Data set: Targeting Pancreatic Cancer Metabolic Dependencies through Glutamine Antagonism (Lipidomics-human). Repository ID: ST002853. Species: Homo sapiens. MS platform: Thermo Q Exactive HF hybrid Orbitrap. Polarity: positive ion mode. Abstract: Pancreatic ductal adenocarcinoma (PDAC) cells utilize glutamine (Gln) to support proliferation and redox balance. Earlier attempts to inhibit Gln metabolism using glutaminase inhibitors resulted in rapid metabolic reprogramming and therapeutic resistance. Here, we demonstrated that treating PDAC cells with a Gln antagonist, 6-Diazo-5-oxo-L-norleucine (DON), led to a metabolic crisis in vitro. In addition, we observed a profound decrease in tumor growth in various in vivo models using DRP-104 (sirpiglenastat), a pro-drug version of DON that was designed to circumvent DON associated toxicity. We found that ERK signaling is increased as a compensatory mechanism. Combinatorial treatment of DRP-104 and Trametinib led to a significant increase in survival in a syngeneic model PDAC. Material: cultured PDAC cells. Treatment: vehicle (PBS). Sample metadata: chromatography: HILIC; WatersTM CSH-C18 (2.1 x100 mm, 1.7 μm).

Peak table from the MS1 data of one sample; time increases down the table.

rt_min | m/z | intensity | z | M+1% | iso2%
9.72 | 181.0311 | 2.2e4 | - | - | -
9.72 | 256.9794 | 2.1e4 | - | - | -
9.72 | 220.9195 | 1.9e4 | - | - | -
9.72 | 170.9255 | 1.9e4 | - | - | -
9.74 | 213.0158 | 1.4e5 | - | - | -
9.74 | 164.9948 | 1.2e5 | - | - | -
9.74 | 102.0918 | 1.2e5 | - | - | -
9.74 | 269.0393 | 8.7e4 | - | - | -
9.74 | 197.0086 | 7.1e4 | - | - | -
9.74 | 140.0107 | 3.3e4 | - | - | -
9.74 | 163.9878 | 3.0e4 | - | - | -
9.74 | 291.0211 | 2.5e4 | - | - | -
9.74 | 304.9365 | 2.3e4 | - | - | -
9.74 | 230.0421 | 2.1e4 | - | - | -
9.76 | 98.9847 | 1.6e5 | - | - | -
9.76 | 282.1192 | 1.1e5 | 1 | 17 | -
9.76 | 166.0644 | 7.8e4 | - | - | -
9.76 | 173.0211 | 5.8e4 | - | - | -
9.76 | 165.9825 | 4.9e4 | - | - | -
9.76 | 162.9291 | 4.7e4 | - | - | -
9.76 | 150.0775 | 2.7e4 | - | - | -
9.76 | 202.9217 | 2.3e4 | - | - | -
9.76 | 265.1442 | 2.1e4 | - | - | -
9.76 | 123.0165 | 2.1e4 | - | - | -
9.76 | 123.0657 | 2.0e4 | - | - | -
9.78 | 103.0394 | 4.2e4 | - | - | -
9.78 | 234.9977 | 3.3e4 | - | - | -
9.78 | 121.4613 | 2.5e4 | - | - | -
9.78 | 161.6242 | 1.9e4 | - | - | -
9.81 | 134.1177 | 8.5e4 | - | - | -
9.81 | 277.0891 | 8.5e4 | - | - | -
9.81 | 203.1027 | 8.0e4 | - | - | -
9.81 | 121.5274 | 4.8e4 | - | - | -
9.81 | 121.4840 | 4.1e4 | - | - | -
9.81 | 143.0109 | 2.8e4 | - | - | -
9.81 | 204.2205 | 2.4e4 | - | - | -
9.81 | 140.0109 | 2.1e4 | - | - | -
9.83 | 171.9595 | 7.8e4 | - | - | -
9.83 | 276.0508 | 5.0e4 | - | - | -
9.83 | 262.1282 | 3.8e4 | - | - | -
9.83 | 77.7752 | 3.7e4 | - | - | -
9.83 | 77.7524 | 3.3e4 | - | - | -
9.83 | 150.0776 | 2.3e4 | - | - | -
9.83 | 145.9858 | 2.1e4 | - | - | -
9.83 | 197.1652 | 2.0e4 | - | - | -
9.85 | 137.9840 | 6.6e4 | - | - | -
9.85 | 155.9819 | 5.6e4 | - | - | -
9.85 | 121.4836 | 3.4e4 | - | - | -
9.85 | 77.7744 | 3.1e4 | - | - | -
9.87 | 122.0274 | 4.1e4 | - | - | -
9.87 | 218.0481 | 3.7e4 | - | - | -
9.87 | 212.9859 | 2.4e4 | - | - | -
9.87 | 77.7866 | 2.0e4 | - | - | -
9.90 | 96.9579 | 7.5e4 | - | - | -
9.90 | 122.0066 | 3.9e4 | - | - | -
9.90 | 121.5284 | 3.6e4 | - | - | -
9.92 | 128.9537 | 1.1e5 | - | - | -
9.92 | 343.2332 | 9.1e4 | 1 | 17 | -
9.92 | 188.0355 | 6.7e4 | - | - | -
9.92 | 212.0387 | 6.6e4 | - | - | -
9.92 | 175.1079 | 5.2e4 | - | - | -
9.92 | 244.1654 | 2.7e4 | - | - | -
9.92 | 121.4847 | 2.6e4 | - | - | -
9.92 | 146.0272 | 1.9e4 | - | - | -
9.94 | 172.1207 | 1.1e5 | 2 | 19 | -
9.94 | 339.0864 | 9.1e4 | - | - | -
9.94 | 303.1098 | 7.4e4 | - | - | -
9.94 | 301.1125 | 7.3e4 | - | - | -
9.94 | 337.0892 | 6.1e4 | - | - | -
9.94 | 341.0842 | 4.9e4 | 1 | 13 | 35
9.94 | 172.0673 | 3.9e4 | - | - | -
9.94 | 130.9330 | 3.6e4 | - | - | -
9.94 | 305.1082 | 2.8e4 | - | - | -
9.94 | 322.1063 | 2.3e4 | - | - | -
9.94 | 74.0245 | 2.0e4 | - | - | -
9.94 | 192.9787 | 1.9e4 | - | - | -
9.96 | 149.0268 | 1.7e5 | - | - | -
9.96 | 140.0020 | 2.1e4 | - | - | -
9.99 | 224.1128 | 4.9e4 | - | - | -
9.99 | 284.1964 | 4.4e4 | - | - | -
9.99 | 75.0764 | 4.0e4 | - | - | -
9.99 | 268.1036 | 3.1e4 | - | - | -
9.99 | 101.0714 | 2.5e4 | - | - | -
10.01 | 180.9507 | 1.0e5 | - | - | -
10.01 | 127.0729 | 5.3e4 | - | - | -
10.01 | 85.0291 | 4.8e4 | - | - | -
10.01 | 180.0869 | 4.4e4 | - | - | -
10.01 | 184.9466 | 2.8e4 | - | - | -
10.04 | 182.9478 | 8.1e4 | - | - | -
10.04 | 73.0768 | 2.5e4 | - | - | -
10.04 | 214.9745 | 2.3e4 | - | - | -
10.04 | 201.0161 | 2.0e4 | - | - | -
10.06 | 199.0754 | 3.0e4 | - | - | -
10.06 | 109.0815 | 1.9e4 | - | - | -
10.08 | 296.0204 | 1.9e4 | - | - | -
10.10 | 170.0926 | 1.4e5 | - | - | -
10.10 | 80.9486 | 5.8e4 | - | - | -
10.10 | 362.1007 | 2.0e4 | - | - | -
10.13 | 198.0973 | 2.5e4 | - | - | -
10.13 | 145.0498 | 1.9e4 | - | - | -
10.15 | 247.0787 | 4.6e4 | - | - | -
10.15 | 194.0965 | 4.3e4 | - | - | -
10.15 | 121.4825 | 2.6e4 | - | - | -
10.15 | 121.5048 | 2.0e4 | - | - | -
10.15 | 174.0334 | 1.9e4 | - | - | -
10.17 | 212.0387 | 7.9e4 | - | - | -
10.17 | 233.8717 | 1.9e4 | - | - | -
10.20 | 100.0762 | 1.1e5 | - | - | -
10.20 | 209.9877 | 3.6e4 | - | - | -
10.20 | 87.0448 | 2.1e4 | - | - | -
10.22 | 207.0865 | 1.3e5 | - | - | -
10.22 | 380.1116 | 8.7e4 | 1 | 13 | -
10.22 | 212.1514 | 8.0e4 | - | - | -
10.22 | 117.9548 | 6.5e4 | - | - | -
10.22 | 242.1234 | 4.1e4 | - | - | -
10.22 | 171.0655 | 2.8e4 | - | - | -
10.22 | 196.0071 | 2.7e4 | - | - | -
10.22 | 179.0407 | 1.9e4 | - | - | -
10.22 | 384.1491 | 1.9e4 | - | - | -
10.25 | 212.0405 | 7.7e4 | - | - | -
10.25 | 168.9609 | 5.9e4 | - | - | -
10.25 | 207.0977 | 4.5e4 | - | - | -
10.25 | 111.0445 | 4.0e4 | - | - | -
10.25 | 168.0770 | 3.9e4 | - | - | -
10.25 | 194.0100 | 3.9e4 | - | - | -
10.25 | 170.9579 | 3.8e4 | - | - | -
10.25 | 338.0499 | 3.1e4 | - | - | -
10.25 | 211.9848 | 3.0e4 | - | - | -
10.25 | 340.0472 | 2.9e4 | - | - | -
10.25 | 144.1497 | 2.7e4 | - | - | -
10.25 | 252.9036 | 2.4e4 | - | - | -
10.25 | 713.0661 | 2.3e4 | - | - | -
10.25 | 177.0438 | 2.1e4 | - | - | -
10.25 | 313.9829 | 2.0e4 | - | - | -
10.25 | 152.9833 | 2.0e4 | - | - | -
10.25 | 711.0694 | 1.9e4 | - | - | -
10.25 | 336.0526 | 1.9e4 | - | - | -
10.25 | 715.0622 | 1.9e4 | - | - | -
10.27 | 274.0919 | 1.1e5 | 1 | 8 | -
10.27 | 174.9948 | 7.6e4 | - | - | -
10.27 | 141.0066 | 7.5e4 | - | - | -
10.27 | 292.1023 | 5.5e4 | 1 | 12 | -
10.27 | 213.0954 | 3.8e4 | - | - | -
10.27 | 268.8811 | 2.8e4 | - | - | -
10.27 | 216.9397 | 2.7e4 | - | - | -
10.27 | 286.1143 | 2.5e4 | - | - | -
10.27 | 241.0323 | 2.0e4 | - | - | -
10.27 | 186.1603 | 2.0e4 | - | - | -
10.27 | 176.9919 | 2.0e4 | - | - | -
10.27 | 83.0499 | 1.9e4 | - | - | -
10.29 | 182.0331 | 1.7e5 | - | - | -
10.29 | 224.2121 | 1.1e5 | 1 | 12 | -
10.29 | 183.0866 | 1.0e5 | - | - | -
10.29 | 147.0224 | 6.2e4 | - | - | -
10.29 | 114.0554 | 5.6e4 | - | - | -
10.29 | 184.0304 | 5.4e4 | - | - | -
10.29 | 214.9425 | 4.4e4 | - | - | -
10.29 | 175.9133 | 2.9e4 | - | - | -
10.29 | 129.0548 | 2.9e4 | - | - | -
10.29 | 266.8839 | 2.6e4 | - | - | -
10.29 | 82.9456 | 2.2e4 | - | - | -
10.29 | 111.0395 | 2.0e4 | - | - | -
10.29 | 159.0173 | 1.9e4 | - | - | -
10.29 | 165.0759 | 1.9e4 | - | - | -
10.31 | 310.1130 | 1.1e5 | 1 | 11 | -
10.33 | 349.1172 | 1.2e5 | - | - | -
10.33 | 132.0658 | 5.7e4 | - | - | -
10.33 | 173.9163 | 5.2e4 | - | - | -
10.33 | 143.0038 | 2.8e4 | - | - | -
10.33 | 332.0948 | 2.8e4 | - | - | -
10.33 | 121.5259 | 2.7e4 | - | - | -
10.36 | 90.0556 | 2.8e4 | - | - | -
10.40 | 333.5691 | 6.8e4 | 2 | 28 | -
10.40 | 214.9744 | 3.4e4 | - | - | -
10.40 | 77.7500 | 1.9e4 | - | - | -
10.42 | 170.1371 | 3.9e4 | - | - | -
10.42 | 184.9464 | 2.2e4 | - | - | -
10.44 | 180.9508 | 1.0e5 | - | - | -
10.44 | 121.5233 | 2.6e4 | - | - | -
10.47 | 97.0290 | 1.4e5 | - | - | -
10.47 | 182.9477 | 1.0e5 | - | - | -
10.47 | 666.1309 | 6.2e4 | 1 | 22 | -
10.49 | 116.0023 | 5.6e4 | - | - | -
10.49 | 77.7735 | 2.2e4 | - | - | -
10.49 | 157.0287 | 2.0e4 | - | - | -
10.51 | 247.1399 | 3.2e4 | - | - | -
10.51 | 185.1287 | 1.9e4 | - | - | -
10.53 | 236.1499 | 5.1e4 | 2 | 24 | -
10.53 | 75.0562 | 2.1e4 | - | - | -
10.56 | 197.0087 | 9.7e4 | - | - | -
10.56 | 137.9840 | 5.3e4 | - | - | -
10.56 | 130.9331 | 4.9e4 | - | - | -
10.56 | 195.9746 | 3.6e4 | - | - | -
10.56 | 202.9218 | 2.4e4 | - | - | -
10.58 | 161.0922 | 4.5e4 | - | - | -
10.58 | 162.9292 | 3.7e4 | - | - | -
10.58 | 304.9366 | 2.1e4 | - | - | -
10.60 | 171.9596 | 8.9e4 | - | - | -
10.60 | 128.9537 | 8.3e4 | - | - | -
10.60 | 155.9820 | 6.9e4 | - | - | -
10.60 | 123.0165 | 2.3e4 | - | - | -
10.60 | 138.9891 | 2.0e4 | - | - | -
10.62 | 96.9579 | 7.9e4 | - | - | -
10.62 | 207.0977 | 5.0e4 | - | - | -
10.65 | 339.0863 | 8.8e4 | - | - | -
10.65 | 301.1127 | 7.7e4 | - | - | -
10.65 | 303.1097 | 7.3e4 | - | - | -
10.65 | 337.0893 | 6.0e4 | - | - | -
10.65 | 341.0843 | 4.4e4 | - | - | -
10.65 | 139.0473 | 2.4e4 | - | - | -
10.67 | 305.1082 | 3.2e4 | - | - | -
10.67 | 165.0512 | 2.1e4 | - | - | -
10.69 | 245.0533 | 3.9e4 | - | - | -
10.69 | 77.7510 | 3.7e4 | - | - | -
10.69 | 181.0310 | 1.9e4 | - | - | -
10.72 | 77.7734 | 4.3e4 | - | - | -
10.72 | 122.0568 | 3.8e4 | - | - | -
10.72 | 375.1977 | 3.5e4 | - | - | -
10.72 | 174.0874 | 1.9e4 | - | - | -
10.74 | 98.9845 | 5.6e4 | - | - | -
10.74 | 121.5040 | 3.6e4 | - | - | -
10.76 | 284.0795 | 1.1e5 | - | - | -
10.76 | 263.0731 | 7.1e4 | - | - | -
10.76 | 219.1338 | 6.9e4 | - | - | -
10.76 | 216.2262 | 2.2e4 | - | - | -
10.79 | 196.0393 | 1.6e5 | - | - | -
10.79 | 351.0679 | 1.4e5 | - | - | -
10.79 | 336.0971 | 1.1e5 | - | - | -
10.79 | 121.4823 | 1.1e5 | - | - | -
10.79 | 121.5060 | 9.2e4 | - | - | -
10.79 | 251.1236 | 8.0e4 | - | - | -
10.79 | 77.7854 | 7.6e4 | - | - | -
10.79 | 240.0654 | 7.1e4 | - | - | -
10.79 | 198.0049 | 3.8e4 | - | - | -
10.79 | 224.0877 | 3.2e4 | - | - | -
10.79 | 109.1015 | 2.6e4 | - | - | -
10.79 | 185.0766 | 2.5e4 | - | - | -
10.79 | 274.0706 | 2.2e4 | - | - | -
10.79 | 193.0948 | 2.1e4 | - | - | -
10.79 | 182.0273 | 1.9e4 | - | - | -
10.81 | 164.0294 | 1.6e5 | - | - | -
10.81 | 396.1278 | 1.3e5 | - | - | -
10.81 | 180.0618 | 1.3e5 | - | - | -
10.81 | 77.7519 | 1.2e5 | - | - | -
10.81 | 97.0765 | 1.0e5 | - | - | -
10.81 | 74.0724 | 9.9e4 | - | - | -
10.81 | 77.7407 | 8.3e4 | - | - | -
10.81 | 102.0373 | 8.0e4 | - | - | -
10.81 | 74.0496 | 7.3e4 | - | - | -
10.81 | 199.0390 | 6.7e4 | - | - | -
10.81 | 399.1370 | 6.6e4 | - | - | -
10.81 | 204.2202 | 4.9e4 | - | - | -
10.81 | 283.0746 | 3.6e4 | - | - | -
10.81 | 289.5657 | 3.5e4 | - | - | -
10.81 | 469.1965 | 3.5e4 | - | - | -
10.81 | 173.0407 | 3.1e4 | - | - | -
10.81 | 244.0792 | 2.9e4 | - | - | -
10.81 | 385.1530 | 2.8e4 | - | - | -
10.81 | 546.1817 | 2.7e4 | - | - | -
10.81 | 121.4898 | 2.3e4 | - | - | -
10.81 | 77.7969 | 2.3e4 | - | - | -
10.81 | 98.0093 | 2.2e4 | - | - | -
10.81 | 199.0561 | 2.0e4 | - | - | -
10.81 | 418.1098 | 2.0e4 | - | - | -
10.81 | 85.0291 | 2.0e4 | - | - | -
10.84 | 77.7749 | 1.5e5 | - | - | -
10.84 | 142.0476 | 1.2e5 | - | - | -
10.84 | 230.0444 | 1.0e5 | - | - | -
10.84 | 212.1500 | 9.6e4 | - | - | -
10.84 | 121.4614 | 8.5e4 | - | - | -
10.84 | 299.0520 | 7.6e4 | - | - | -
10.84 | 140.0213 | 6.8e4 | - | - | -
10.84 | 269.0942 | 6.1e4 | - | - | -
10.84 | 278.5747 | 4.5e4 | - | - | -
10.84 | 203.2744 | 4.4e4 | - | - | -
10.84 | 77.7298 | 4.3e4 | - | - | -
10.84 | 486.2081 | 3.9e4 | - | - | -
10.84 | 240.0994 | 3.6e4 | - | - | -
10.84 | 123.0803 | 3.1e4 | - | - | -
10.84 | 382.3154 | 3.0e4 | - | - | -
10.84 | 213.0943 | 2.9e4 | - | - | -
10.84 | 101.1078 | 2.6e4 | - | - | -
10.84 | 121.4745 | 2.4e4 | - | - | -
10.84 | 205.2296 | 2.0e4 | - | - | -
10.86 | 208.0612 | 1.5e5 | - | - | -
10.86 | 77.7523 | 1.5e5 | - | - | -
10.86 | 86.0607 | 1.3e5 | - | - | -
10.86 | 537.1938 | 9.2e4 | - | - | -
10.86 | 283.1100 | 8.2e4 | - | - | -
10.86 | 213.1789 | 8.2e4 | - | - | -
10.86 | 486.0230 | 7.1e4 | - | - | -
10.86 | 257.1274 | 7.0e4 | - | - | -
10.86 | 121.5503 | 7.0e4 | - | - | -
10.86 | 124.0727 | 6.5e4 | - | - | -
10.86 | 262.1027 | 6.4e4 | - | - | -
10.86 | 155.0127 | 6.2e4 | - | - | -
10.86 | 277.0831 | 6.0e4 | - | - | -
10.86 | 170.0575 | 5.5e4 | - | - | -
10.86 | 259.0189 | 5.4e4 | - | - | -
10.86 | 182.0238 | 5.2e4 | - | - | -
10.86 | 380.1503 | 5.0e4 | - | - | -
10.86 | 257.2052 | 4.7e4 | - | - | -
10.86 | 421.1311 | 4.6e4 | - | - | -
10.86 | 415.1143 | 4.6e4 | - | - | -
10.86 | 485.8528 | 4.4e4 | - | - | -
10.86 | 77.7632 | 4.4e4 | - | - | -
10.86 | 189.0179 | 4.2e4 | - | - | -
10.86 | 77.7778 | 4.1e4 | - | - | -
10.86 | 156.0766 | 3.9e4 | - | - | -
10.86 | 121.5342 | 3.7e4 | - | - | -
10.86 | 345.0774 | 3.5e4 | - | - | -
10.86 | 212.9855 | 3.4e4 | - | - | -
10.86 | 119.7538 | 3.1e4 | - | - | -
10.86 | 121.4885 | 2.8e4 | - | - | -
10.86 | 391.2834 | 2.7e4 | - | - | -
10.86 | 227.1750 | 2.7e4 | - | - | -
10.86 | 384.0649 | 2.7e4 | - | - | -
10.86 | 120.3786 | 2.7e4 | - | - | -
10.86 | 339.3445 | 2.6e4 | - | - | -
10.86 | 251.0545 | 2.5e4 | - | - | -
10.86 | 411.0637 | 2.2e4 | - | - | -
10.86 | 77.8092 | 2.2e4 | - | - | -
10.86 | 103.0870 | 2.0e4 | - | - | -
10.88 | 252.1439 | 1.6e5 | - | - | -
10.88 | 121.5055 | 1.3e5 | - | - | -
10.88 | 428.0354 | 1.3e5 | - | - | -
10.88 | 98.9845 | 1.2e5 | - | - | -
10.88 | 77.7860 | 1.2e5 | - | - | -
10.88 | 524.0562 | 1.1e5 | - | - | -
10.88 | 486.0280 | 1.0e5 | - | - | -
10.88 | 121.4616 | 9.8e4 | - | - | -
10.88 | 212.0390 | 9.7e4 | - | - | -
10.88 | 330.1386 | 9.6e4 | - | - | -
10.88 | 686.0980 | 9.6e4 | - | - | -
10.88 | 491.1780 | 7.5e4 | - | - | -
10.88 | 214.0673 | 6.6e4 | - | - | -
10.88 | 405.2079 | 6.6e4 | - | - | -
10.88 | 98.0605 | 6.3e4 | - | - | -
10.88 | 389.1785 | 5.5e4 | - | - | -
10.88 | 121.5481 | 5.0e4 | - | - | -
10.88 | 130.1422 | 4.7e4 | - | - | -
10.88 | 485.8455 | 4.7e4 | - | - | -
10.88 | 121.4390 | 4.3e4 | - | - | -
10.88 | 121.5381 | 4.0e4 | - | - | -
10.88 | 158.1541 | 3.8e4 | - | - | -
10.88 | 136.0481 | 3.7e4 | - | - | -
10.88 | 220.0056 | 3.6e4 | - | - | -
10.88 | 77.7715 | 3.6e4 | - | - | -
10.88 | 77.7691 | 3.3e4 | - | - | -
10.88 | 77.7797 | 3.3e4 | - | - | -
10.88 | 198.0429 | 2.9e4 | - | - | -
10.88 | 77.7822 | 2.8e4 | - | - | -
10.88 | 93.4794 | 2.8e4 | - | - | -
10.88 | 77.7473 | 2.8e4 | - | - | -
10.88 | 121.5130 | 2.7e4 | - | - | -
10.88 | 77.7551 | 2.7e4 | - | - | -
10.88 | 121.5428 | 2.6e4 | - | - | -
10.88 | 86.9712 | 2.5e4 | - | - | -
10.88 | 344.0707 | 2.5e4 | - | - | -
10.88 | 233.0441 | 2.5e4 | - | - | -
10.88 | 422.0478 | 2.5e4 | - | - | -
10.88 | 143.0486 | 2.4e4 | - | - | -
10.88 | 71.0730 | 2.4e4 | - | - | -
10.88 | 243.2062 | 2.3e4 | - | - | -
10.88 | 77.7368 | 2.2e4 | - | - | -
10.88 | 402.1327 | 2.1e4 | - | - | -
10.88 | 216.0103 | 2.1e4 | - | - | -
10.88 | 370.0514 | 2.1e4 | - | - | -
10.88 | 216.0625 | 1.9e4 | - | - | -
10.91 | 77.7750 | 1.7e5 | - | - | -
10.91 | 194.0845 | 1.3e5 | - | - | -
10.91 | 121.5492 | 1.0e5 | - | - | -
10.91 | 77.7412 | 7.5e4 | - | - | -
10.91 | 72.0561 | 5.9e4 | - | - | -
10.91 | 71.0735 | 4.6e4 | - | - | -
10.91 | 321.1055 | 4.3e4 | - | - | -
10.91 | 467.1359 | 4.1e4 | - | - | -
10.91 | 239.0308 | 4.1e4 | - | - | -
10.91 | 104.0882 | 4.1e4 | - | - | -
10.91 | 77.7506 | 4.0e4 | - | - | -
10.91 | 121.5226 | 3.5e4 | - | - | -
10.91 | 295.1021 | 3.4e4 | - | - | -
10.91 | 183.1937 | 3.4e4 | - | - | -
10.91 | 121.4779 | 3.3e4 | - | - | -
10.91 | 172.1332 | 3.0e4 | - | - | -
10.91 | 77.7182 | 2.9e4 | - | - | -
10.91 | 384.5478 | 2.8e4 | - | - | -
10.91 | 77.7975 | 2.6e4 | - | - | -
10.91 | 77.7919 | 2.6e4 | - | - | -
10.91 | 77.7388 | 2.6e4 | - | - | -
10.91 | 77.7576 | 2.4e4 | - | - | -
10.91 | 87.0559 | 2.4e4 | - | - | -
10.93 | 149.0234 | 1.7e5 | - | - | -
10.93 | 121.5287 | 1.3e5 | - | - | -
10.93 | 77.7532 | 9.7e4 | - | - | -
10.93 | 77.7524 | 8.6e4 | - | - | -
10.93 | 77.7763 | 8.1e4 | - | - | -
10.93 | 131.7170 | 7.9e4 | - | - | -
10.93 | 165.0678 | 6.9e4 | - | - | -
10.93 | 121.4862 | 4.1e4 | - | - | -
